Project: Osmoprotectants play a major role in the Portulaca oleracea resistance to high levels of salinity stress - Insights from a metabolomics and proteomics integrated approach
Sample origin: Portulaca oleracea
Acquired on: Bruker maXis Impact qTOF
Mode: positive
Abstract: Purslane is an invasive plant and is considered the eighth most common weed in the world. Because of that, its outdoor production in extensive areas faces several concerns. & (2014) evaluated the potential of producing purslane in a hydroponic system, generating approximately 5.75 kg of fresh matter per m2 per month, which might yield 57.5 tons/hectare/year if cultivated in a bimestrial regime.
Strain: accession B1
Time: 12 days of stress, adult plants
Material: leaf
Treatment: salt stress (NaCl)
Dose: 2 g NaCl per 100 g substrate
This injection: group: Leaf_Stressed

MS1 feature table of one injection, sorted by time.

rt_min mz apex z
19.23 297.880 1.1e3 -
19.24 353.267 1.1e3 -
19.24 345.144 9.4e2 -
19.25 306.895 1.0e3 -
19.27 322.916 8.8e2 -
19.29 340.261 8.2e2 -
19.30 482.406 1.0e3 -
19.30 490.861 9.4e2 -
19.32 300.897 1.0e3 -
19.32 315.156 9.0e2 -
19.35 438.380 8.1e2 -
19.35 344.229 1.6e3 -
19.36 711.550 9.6e2 -
19.37 371.228 8.8e2 -
19.40 322.916 9.5e2 -
19.40 354.284 8.6e2 -
19.41 306.143 9.2e2 -
19.43 372.321 1.0e3 -
19.45 297.244 8.8e2 -
19.47 345.138 9.8e2 -
19.47 306.854 8.5e2 -
19.49 923.013 9.4e2 -
19.49 453.786 8.6e2 -
19.50 441.299 8.0e2 -
19.51 340.261 8.2e2 -
19.52 431.243 8.0e2 -
19.59 526.433 9.9e2 -
19.60 322.916 9.7e2 -
19.60 548.403 8.0e2 -
19.63 473.830 1.3e3 -
19.63 489.808 1.1e3 -
19.65 406.331 9.6e2 -
19.65 1521.976 8.0e2 -
19.65 492.841 1.0e3 -
19.66 711.550 9.7e2 -
19.68 372.321 1.1e3 -
19.69 468.391 8.0e2 -
19.70 306.854 9.6e2 -
19.71 452.395 8.7e2 -
19.74 345.137 1.1e3 -
19.74 438.381 9.7e2 -
19.74 839.100 9.3e2 -
19.74 372.890 9.0e2 -
19.75 722.516 1.1e3 -
19.76 453.787 8.7e2 -
19.79 345.144 8.5e2 -
19.81 495.835 9.8e2 -
19.83 306.895 1.3e3 -
19.85 315.157 9.3e2 -
19.85 371.230 9.3e2 -
19.86 397.273 9.7e2 -
19.87 345.137 1.0e3 -
19.87 693.496 8.6e2 -
19.87 359.317 8.6e2 -
19.88 664.474 8.6e2 -
19.90 490.862 9.6e2 -
19.91 448.352 1.0e3 -
19.92 430.916 9.2e2 -
19.97 327.078 8.2e2 -
19.98 490.862 8.6e2 -
19.99 300.930 8.3e2 -
20.00 526.432 9.8e2 -
20.00 415.273 9.4e2 -
20.00 781.061 8.5e2 -
20.00 867.623 8.8e2 -
20.02 315.157 1.0e3 -
20.03 406.331 9.6e2 -
20.03 722.517 8.1e2 -
20.07 438.380 9.9e2 -
